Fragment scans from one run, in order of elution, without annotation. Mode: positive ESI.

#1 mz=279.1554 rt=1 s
[149.0227 100]
[167.0332 9]
[173.0953 2]
[177.0900 3]
[179.0688 3]
[187.1103 3]
[189.0901 3]
[191.1075 3]
[193.0490 3]
[205.0845 3]
[205.1214 3]
[215.1053 4]
[219.1002 5]
[219.1377 3]
[233.1144 6]
[233.1535 4]
[237.1745 3]
[243.1369 3]
[251.0950 4]
[261.1094 10]
[261.1470 6]
[279.1588 11]

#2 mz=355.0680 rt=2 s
[58.0041 2]
[73.0466 4]
[79.1068 2]
[89.8928 1]
[91.0569 100]
[96.1221 2]
[109.0676 4]
[114.0730 9]
[183.2036 2]
[266.9989 3]
[268.9779 29]
[285.0089 64]
[286.9878 27]
[289.3564 2]
[303.0190 40]
[304.9990 6]
[317.8591 2]
[318.2770 3]
[337.9456 2]
[340.0599 2]
[355.0688 73]

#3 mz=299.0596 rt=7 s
[65.0541 50]
[74.0130 49]
[78.0977 46]
[83.0854 54]
[85.0049 53]
[85.1005 99]
[91.9911 47]
[95.0662 48]
[103.0750 98]
[117.0904 100]
[123.1561 51]
[129.0530 49]
[151.9458 48]
[197.1324 62]
[217.8697 46]
[219.1049 56]
[224.0931 52]
[239.1432 63]
[253.1206 89]
[253.1573 81]
[257.1523 62]
[275.8701 48]

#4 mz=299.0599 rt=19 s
[52.9551 34]
[61.8930 38]
[81.9366 37]
[91.9480 37]
[97.1006 42]
[101.0591 46]
[103.0750 100]
[139.1113 45]
[178.1071 42]
[191.1075 47]
[197.1321 48]
[231.7350 49]
[251.7951 51]
[253.1591 74]
[263.8420 41]
[270.8003 42]
[271.1327 63]
[273.8550 44]

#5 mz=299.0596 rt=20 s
[94.9361 33]
[97.1013 39]
[103.0753 100]
[117.0911 69]
[170.0194 39]
[189.1646 39]
[201.1208 39]
[217.0850 35]
[227.1439 40]
[239.0701 38]
[239.8247 37]
[253.1223 59]
[257.1532 44]
[271.1341 64]
[281.1534 63]

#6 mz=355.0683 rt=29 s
[57.0536 1]
[67.1004 2]
[73.0468 5]
[91.0570 100]
[109.0681 5]
[113.9449 2]
[114.0730 7]
[136.0433 2]
[185.0420 2]
[202.7779 2]
[209.7591 3]
[268.9775 33]
[285.0090 66]
[286.9883 23]
[303.0195 42]
[305.0004 4]
[333.8973 2]
[339.0392 3]
[355.0691 68]

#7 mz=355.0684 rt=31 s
[72.0265 2]
[73.0469 5]
[91.0569 100]
[92.9375 2]
[93.0363 2]
[93.1162 2]
[93.8967 2]
[104.0554 2]
[109.0680 4]
[110.0986 2]
[114.0731 5]
[165.9932 2]
[244.9589 2]
[266.9988 3]
[268.9774 31]
[285.0087 60]
[285.7994 2]
[286.9882 26]
[303.0193 53]
[304.9965 7]
[355.0684 66]

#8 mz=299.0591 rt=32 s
[51.9292 28]
[57.0697 50]
[61.0406 29]
[69.0696 46]
[78.0086 32]
[83.0852 29]
[103.0748 100]
[115.0747 48]
[117.0907 54]
[125.0952 38]
[131.1066 35]
[181.9077 33]
[239.1430 70]
[253.1560 52]
[261.9300 38]
[263.1287 36]
[270.1995 32]
[281.1161 31]

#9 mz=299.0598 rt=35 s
[69.0697 31]
[83.0857 66]
[85.0074 31]
[88.9621 33]
[91.9135 32]
[101.0594 32]
[103.0753 100]
[117.0912 62]
[126.0758 33]
[153.1279 32]
[164.8920 36]
[182.7964 35]
[216.0416 33]
[228.9040 41]
[251.1733 35]
[253.1233 70]
[253.1589 82]
[271.1356 34]

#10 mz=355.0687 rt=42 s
[51.0386 2]
[73.0470 5]
[79.0210 3]
[85.0320 2]
[91.0569 100]
[93.0369 3]
[97.9678 2]
[102.8532 2]
[109.0680 5]
[114.0737 6]
[129.8857 2]
[152.8246 2]
[203.9737 2]
[267.0002 4]
[268.9775 34]
[273.9928 3]
[285.0088 67]
[286.9883 28]
[303.0195 45]
[304.9997 7]
[339.0418 3]
[355.0691 74]

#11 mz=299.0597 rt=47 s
[55.9341 27]
[60.0527 29]
[71.0853 27]
[82.9450 26]
[85.1010 58]
[89.0503 29]
[101.0590 30]
[103.0753 100]
[117.0906 53]
[120.1302 30]
[126.0850 29]
[135.0791 33]
[147.8501 31]
[157.0997 32]
[165.0879 28]
[171.8768 28]
[202.0536 26]
[253.1604 63]
[272.7971 44]

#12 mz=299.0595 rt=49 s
[55.0305 34]
[57.0699 33]
[83.0853 42]
[97.1012 71]
[103.0754 80]
[107.1302 60]
[111.0434 36]
[121.1006 64]
[128.0007 42]
[217.0850 44]
[239.1444 47]
[253.1596 100]
[253.1938 39]
[257.1536 66]
[271.2339 39]
[281.1527 64]

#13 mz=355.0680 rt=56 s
[52.9394 2]
[58.9159 2]
[73.0463 6]
[91.0569 100]
[109.0671 8]
[114.0725 5]
[124.0418 2]
[129.1463 2]
[130.0649 2]
[175.9908 3]
[218.0748 3]
[268.9773 31]
[285.0088 65]
[286.9872 18]
[303.0190 42]
[304.9951 5]
[324.0413 2]
[355.0688 67]

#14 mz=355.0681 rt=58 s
[51.9229 2]
[73.0462 5]
[74.0880 2]
[91.0569 100]
[93.0357 4]
[102.0371 2]
[109.0677 3]
[114.0731 6]
[135.1367 2]
[150.8889 2]
[167.0315 3]
[268.9776 39]
[285.0087 69]
[286.9878 28]
[303.0193 48]
[304.9977 8]
[316.8000 2]
[326.2517 4]
[334.0285 2]
[341.0080 3]
[344.1891 3]
[355.0685 68]

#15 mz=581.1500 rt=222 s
[105.0871 1]
[124.9575 2]
[132.0476 2]
[146.0688 5]
[187.8891 1]
[206.8453 2]
[226.0260 4]
[228.0211 4]
[256.0951 2]
[276.1472 2]
[276.1761 2]
[279.0897 3]
[301.0721 100]
[302.0750 30]
[303.0672 76]
[321.0819 2]
[406.8232 2]
[434.7065 2]
[447.1449 2]
[473.8507 2]
[531.8677 2]
[537.1922 2]

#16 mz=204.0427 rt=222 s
[88.8823 4]
[122.0707 5]
[124.0867 14]
[137.0753 5]
[143.8517 5]
[188.0375 5]
[204.0435 100]

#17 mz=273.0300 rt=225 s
[68.0491 2]
[108.0439 22]
[109.0471 2]
[110.0594 1]
[116.0272 3]
[118.0229 2]
[156.0109 100]
[157.0146 11]
[158.0063 90]
[273.0266 15]

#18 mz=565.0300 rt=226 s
[68.9594 1]
[92.1291 1]
[94.8636 2]
[116.9014 1]
[158.0893 1]
[186.0757 1]
[203.2154 1]
[271.0325 2]
[290.3636 1]
[293.0129 100]
[294.0156 17]
[295.0085 92]
[305.1952 1]
[311.0246 5]
[312.0274 3]
[313.0219 4]
[326.2392 1]
[419.9791 1]
[446.9775 1]
[494.1600 2]
[551.5036 2]

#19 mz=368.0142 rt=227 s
[59.9692 6]
[61.0513 5]
[64.9139 6]
[83.9021 7]
[83.9067 5]
[91.8851 6]
[99.1358 6]
[106.0525 7]
[123.8486 6]
[146.8092 6]
[206.9811 6]
[233.2509 6]
[233.9005 7]
[239.9736 18]
[275.7852 6]
[286.0516 7]
[294.9797 29]
[323.8856 6]
[344.9987 100]
[351.1764 7]
[363.0086 72]

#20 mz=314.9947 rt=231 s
[51.9194 4]
[52.9642 4]
[61.0207 4]
[74.0850 5]
[81.0351 4]
[94.9490 4]
[100.8616 4]
[210.8004 5]
[223.1037 5]
[255.0809 16]
[269.1525 7]
[309.2233 5]
[314.9947 100]

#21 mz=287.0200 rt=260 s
[68.0491 1]
[108.0439 13]
[132.0133 2]
[156.0109 100]
[157.0144 3]
[158.0062 11]
[287.0169 9]

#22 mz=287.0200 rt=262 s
[68.0490 1]
[108.0439 13]
[132.0133 3]
[156.0108 100]
[157.0145 3]
[158.0062 13]
[287.0167 10]

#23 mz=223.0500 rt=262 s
[185.0814 23]
[186.0892 100]
[187.0930 10]

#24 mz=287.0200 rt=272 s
[68.0490 1]
[108.0438 13]
[132.0132 2]
[156.0108 100]
[157.0142 1]
[158.0062 12]
[177.0668 8]
[287.0167 10]

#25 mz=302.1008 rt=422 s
[65.8839 3]
[67.8850 3]
[99.9659 3]
[136.0149 4]
[154.1736 3]
[165.9819 3]
[195.7877 3]
[209.2314 4]
[221.7663 4]
[250.9733 4]
[253.9368 4]
[273.9322 4]
[279.9625 3]
[284.0894 22]
[302.1014 100]

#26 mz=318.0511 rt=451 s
[110.0206 6]
[159.9576 6]
[182.0535 6]
[206.9102 5]
[296.3271 8]
[300.0871 14]
[318.0514 100]

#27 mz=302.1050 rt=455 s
[172.8562 6]
[172.8687 7]
[176.0387 7]
[233.0465 6]
[265.1825 7]
[272.2908 8]
[274.0706 25]
[279.0878 24]
[297.0998 100]
[302.1042 8]

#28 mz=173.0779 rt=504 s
[50.9656 1]
[67.8955 1]
[104.9024 1]
[108.9585 2]
[131.0858 2]
[145.0652 2]
[145.1016 2]
[149.9400 17]
[149.9602 4]
[150.0141 2]
[163.9559 1]
[166.9870 2]
[167.9508 2]
[167.9719 6]
[167.9909 1]
[173.0790 100]

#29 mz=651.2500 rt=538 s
[336.1195 67]
[337.1227 100]
[338.1252 65]

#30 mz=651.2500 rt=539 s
[336.1195 69]
[337.1227 100]
[338.1252 69]

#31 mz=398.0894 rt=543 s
[276.0893 3]
[294.0997 2]
[298.0727 2]
[310.0723 1]
[316.0841 16]
[328.0835 5]
[334.0949 21]
[339.0999 1]
[342.0660 1]
[344.0815 1]
[346.0946 11]
[352.1053 1]
[357.1110 1]
[360.0742 6]
[364.1045 2]
[370.0583 14]
[378.0850 5]
[379.3130 3]
[380.3136 1]
[383.0895 1]
[388.0687 19]
[398.0893 100]

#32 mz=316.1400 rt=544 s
[268.0938 4]
[269.0983 7]
[270.1017 34]
[286.1061 12]
[287.1097 19]
[288.1122 100]

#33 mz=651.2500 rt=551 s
[130.0571 1]
[140.8844 1]
[164.0133 1]
[336.0916 1]
[336.1197 68]
[337.1229 100]
[338.1255 65]
[349.6676 1]
[383.9673 1]
[390.3808 2]
[413.4091 1]
[430.1091 1]
[440.8353 1]
[466.2372 1]
[521.8047 1]

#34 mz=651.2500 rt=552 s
[52.0558 2]
[64.0376 2]
[65.9448 2]
[66.0024 2]
[67.8797 2]
[70.0481 2]
[90.0965 2]
[91.9819 2]
[100.9059 2]
[108.9589 2]
[139.1375 2]
[164.8934 2]
[190.2404 2]
[216.8641 2]
[295.7996 2]
[336.1197 68]
[337.1228 100]
[338.1252 63]
[341.0016 2]
[480.2390 2]
[521.5593 2]
[540.0916 3]

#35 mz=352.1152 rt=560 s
[50.9212 2]
[65.9939 2]
[71.8817 2]
[71.9668 2]
[81.0768 2]
[99.0955 2]
[112.0833 2]
[159.0649 16]
[170.2016 2]
[184.1032 2]
[195.1611 2]
[261.9917 2]
[268.0967 4]
[282.1611 3]
[334.1031 14]
[342.3845 2]
[352.1142 100]

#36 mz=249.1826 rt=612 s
[66.0162 1]
[69.9978 1]
[80.9475 1]
[91.0712 1]
[115.9562 1]
[137.0595 1]
[161.0955 1]
[175.1118 1]
[184.8440 1]
[185.0349 1]
[189.0908 1]
[193.1216 36]
[203.1069 1]
[204.1011 1]
[221.1167 1]
[221.1385 1]
[221.8864 1]
[225.1375 1]
[231.1007 1]
[231.1377 1]
[235.1118 1]
[249.1842 100]

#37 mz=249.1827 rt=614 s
[52.9930 2]
[76.9581 3]
[80.9478 3]
[90.0242 3]
[109.1037 2]
[137.0606 3]
[161.0964 6]
[173.9808 3]
[175.1123 5]
[189.0916 5]
[189.1284 8]
[190.0871 4]
[193.1218 42]
[203.1068 7]
[203.1443 4]
[222.1239 3]
[231.1024 7]
[231.1380 6]
[249.1854 100]

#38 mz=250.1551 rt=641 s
[52.9968 1]
[52.9990 1]
[68.9155 2]
[95.9346 2]
[121.1585 1]
[143.1469 1]
[160.0376 2]
[174.8108 2]
[205.0961 36]
[232.1319 3]
[250.1557 100]

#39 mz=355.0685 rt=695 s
[73.0468 5]
[80.9478 5]
[91.0569 100]
[93.0368 2]
[109.0678 4]
[114.0729 16]
[145.9764 1]
[233.8855 2]
[264.8096 2]
[266.2767 1]
[268.9078 1]
[268.9778 34]
[274.8424 2]
[285.0090 85]
[286.9884 30]
[291.8559 2]
[298.8275 2]
[303.0193 51]
[304.9982 6]
[310.0054 2]
[339.0382 2]
[355.0689 80]

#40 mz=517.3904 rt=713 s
[197.0104 19]
[198.9894 6]
[213.0056 20]
[214.9842 18]
[225.0411 16]
[229.0004 100]
[230.9806 11]
[231.0160 9]
[232.9957 26]
[239.0579 17]
[241.0366 17]
[247.0106 63]
[248.9897 23]
[255.0527 35]
[257.0319 35]
[259.0486 7]
[275.0398 19]
[314.0627 4]
[360.9051 5]
[409.0854 5]
[422.9197 4]
[517.3889 36]

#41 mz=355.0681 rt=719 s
[60.0344 3]
[73.0469 6]
[75.9642 3]
[80.9479 8]
[91.0568 100]
[109.0682 6]
[114.0728 22]
[124.0398 3]
[164.8336 3]
[200.9943 5]
[235.0154 3]
[261.8685 3]
[268.9776 37]
[285.0084 80]
[286.9882 31]
[299.2815 3]
[303.0192 51]
[305.0000 9]
[316.8665 5]
[355.0680 81]

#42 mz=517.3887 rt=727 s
[197.0106 18]
[198.9917 7]
[213.0059 27]
[214.9858 28]
[225.0418 16]
[229.0006 100]
[230.9811 12]
[231.0170 9]
[232.9951 28]
[239.0568 25]
[241.0364 17]
[247.0114 76]
[248.9910 29]
[252.0184 4]
[255.0526 37]
[257.0318 43]
[259.0496 4]
[275.0432 22]
[283.0860 5]
[435.2810 6]
[511.1801 6]
[517.3900 57]

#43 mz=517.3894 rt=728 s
[112.1447 4]
[134.9471 4]
[174.1678 4]
[197.0112 16]
[213.0056 19]
[214.9849 23]
[225.0412 18]
[229.0003 100]
[230.9788 12]
[231.0152 10]
[232.2825 4]
[232.9948 25]
[239.0576 25]
[241.0369 11]
[247.0105 45]
[248.9894 27]
[255.0525 30]
[257.0316 34]
[275.0428 22]
[283.0832 4]
[331.1277 4]
[517.3884 36]

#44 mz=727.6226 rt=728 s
[85.0722 5]
[123.8966 5]
[197.0120 15]
[198.9900 9]
[213.0055 26]
[214.9848 25]
[217.0025 9]
[229.0003 100]
[230.9818 10]
[231.0160 5]
[232.9960 31]
[239.0589 12]
[241.0388 8]
[247.0110 67]
[248.9901 34]
[255.0541 24]
[257.0306 17]
[275.0430 9]
[414.9016 7]
[435.2767 9]
[722.8226 5]
[727.6212 12]

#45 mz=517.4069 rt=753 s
[197.0103 14]
[198.9890 6]
[210.9884 4]
[213.0056 24]
[214.9850 27]
[225.0412 18]
[229.0002 100]
[230.9802 14]
[231.0156 7]
[232.9951 26]
[239.0567 23]
[241.0363 18]
[247.0108 68]
[248.9901 23]
[252.0164 6]
[255.0524 34]
[257.0314 38]
[259.0471 5]
[267.0898 7]
[275.0419 23]
[280.0475 3]
[283.0854 5]

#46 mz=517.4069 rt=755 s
[197.0107 16]
[198.9899 3]
[213.0055 25]
[214.9847 28]
[225.0421 19]
[229.0005 100]
[230.9813 13]
[231.0176 8]
[232.9952 28]
[239.0582 24]
[241.0367 19]
[247.0110 72]
[248.9902 27]
[250.9695 3]
[252.0162 5]
[255.0526 32]
[257.0318 44]
[259.0471 6]
[267.0891 4]
[273.0630 6]
[275.0421 20]
[283.0837 5]

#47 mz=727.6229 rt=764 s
[132.1573 5]
[197.0105 16]
[198.9909 7]
[213.0055 27]
[214.9847 29]
[225.0418 11]
[228.2092 7]
[229.0002 100]
[230.9797 13]
[231.0162 14]
[232.9958 29]
[239.0574 12]
[241.0367 8]
[247.0111 64]
[248.9895 29]
[252.0167 7]
[255.0539 16]
[257.0323 20]
[277.1895 5]
[389.3998 5]
[495.0306 5]
[727.6200 17]

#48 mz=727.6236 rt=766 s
[197.0111 19]
[198.9894 8]
[213.0057 23]
[214.9850 38]
[229.0010 100]
[230.9819 16]
[231.0170 4]
[232.9950 31]
[239.0568 15]
[241.0367 10]
[247.0110 56]
[248.2240 4]
[248.9909 19]
[252.0151 4]
[255.0515 14]
[257.0324 13]
[275.0430 9]
[352.2160 4]
[575.0491 4]
[617.1215 4]
[666.2184 4]
[727.6298 10]

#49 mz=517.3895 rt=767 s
[197.0108 14]
[198.9918 6]
[213.0056 29]
[214.9845 23]
[225.0415 17]
[229.0002 100]
[230.9792 15]
[231.0171 7]
[232.9954 28]
[239.0573 24]
[241.0365 19]
[247.0109 69]
[248.9900 22]
[250.9723 2]
[252.0192 5]
[255.0524 31]
[257.0313 41]
[259.0493 7]
[267.0904 5]
[275.0428 16]
[283.0852 6]
[517.3897 48]

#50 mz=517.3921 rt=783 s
[197.0106 14]
[198.9904 5]
[213.0054 22]
[214.9844 23]
[225.0422 14]
[229.0006 100]
[230.9808 12]
[231.0158 9]
[232.9951 27]
[239.0580 24]
[241.0367 14]
[247.0112 50]
[248.9897 21]
[252.0172 6]
[255.0527 31]
[257.0319 31]
[265.0613 20]
[265.1116 5]
[275.0419 15]
[283.0847 5]
[391.2012 16]
[517.3925 34]

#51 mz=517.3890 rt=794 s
[197.0114 17]
[198.9913 7]
[213.0056 24]
[214.9851 19]
[225.0425 13]
[229.0007 100]
[230.9805 14]
[231.0170 4]
[232.9957 27]
[239.0576 21]
[241.0370 16]
[247.0112 70]
[248.9908 23]
[250.9715 3]
[252.0168 10]
[255.0527 33]
[257.0323 36]
[259.0493 8]
[267.0897 5]
[273.0628 3]
[275.0423 16]
[517.3890 45]

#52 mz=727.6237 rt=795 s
[130.8373 4]
[151.0918 5]
[167.9868 4]
[197.0105 9]
[213.0066 19]
[214.9858 29]
[225.0415 7]
[229.0008 100]
[230.9801 14]
[232.9961 31]
[239.0578 10]
[241.0368 14]
[247.0118 55]
[248.9904 24]
[255.0541 17]
[257.0340 16]
[275.0424 11]
[285.1846 5]
[378.8988 5]
[383.7949 4]
[658.8198 7]
[727.6243 13]

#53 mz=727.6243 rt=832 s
[62.0561 6]
[111.0851 5]
[197.0098 13]
[198.9888 9]
[213.0059 27]
[214.9852 38]
[225.0426 8]
[229.0007 100]
[230.9796 15]
[231.0154 8]
[232.9955 36]
[239.0575 16]
[241.0361 10]
[247.0112 66]
[248.9913 25]
[255.0514 12]
[257.0310 16]
[338.0209 7]
[383.2738 5]
[407.3689 6]
[594.3522 6]
[727.6205 6]

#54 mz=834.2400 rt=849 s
[91.0568 32]
[149.0444 13]
[167.0548 59]
[225.0422 30]
[239.0941 91]
[240.0950 25]
[241.0907 22]
[285.0081 17]
[299.0605 100]
[300.0612 37]
[301.0584 44]
[303.0197 14]
[344.9745 13]
[355.0684 83]
[356.0692 41]
[357.0667 58]
[359.0270 42]
[360.0267 21]
[361.0250 35]
[373.0796 20]
[374.0810 13]
[417.0315 14]

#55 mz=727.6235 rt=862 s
[170.1723 5]
[197.0118 13]
[213.0074 16]
[214.9851 24]
[229.0010 100]
[232.9959 25]
[236.8240 8]
[239.0591 8]
[241.0376 6]
[247.0118 46]
[248.9905 19]
[255.0537 18]
[257.0344 15]
[267.1440 7]
[425.0661 6]
[551.3995 5]
[568.4041 6]
[568.5934 8]
[635.2156 7]
[648.7576 7]
[691.5101 8]
[727.6312 15]

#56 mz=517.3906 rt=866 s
[175.8789 4]
[197.0109 18]
[213.0061 23]
[214.9844 29]
[225.0435 13]
[229.0006 100]
[230.9810 12]
[231.0168 7]
[232.9953 38]
[239.0579 13]
[241.0375 18]
[247.0114 62]
[248.9908 17]
[252.8295 4]
[255.0515 23]
[257.0320 33]
[273.0647 4]
[275.0413 18]
[314.6715 5]
[362.7191 4]
[444.4243 4]
[517.3916 24]

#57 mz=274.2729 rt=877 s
[61.9187 2]
[64.0221 1]
[64.9402 2]
[85.9793 2]
[91.9162 2]
[106.0947 2]
[109.0551 2]
[121.0756 2]
[173.9888 2]
[176.0682 2]
[224.8244 2]
[243.1447 2]
[255.1422 2]
[270.9284 2]
[274.2731 100]

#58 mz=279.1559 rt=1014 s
[80.9471 17]
[145.0259 4]
[145.1017 4]
[149.0228 100]
[167.0330 4]
[175.1112 5]
[204.0432 11]
[205.1208 9]
[215.1053 6]
[219.1008 12]
[233.1165 7]
[233.1511 4]
[234.1345 14]
[237.9082 21]
[243.1371 6]
[245.8887 10]
[255.8713 14]
[255.9189 17]
[261.1115 8]
[261.1486 11]
[273.8845 17]
[279.1590 30]

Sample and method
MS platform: LTQ Orbitrap Elite
Run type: pooled QC
Study: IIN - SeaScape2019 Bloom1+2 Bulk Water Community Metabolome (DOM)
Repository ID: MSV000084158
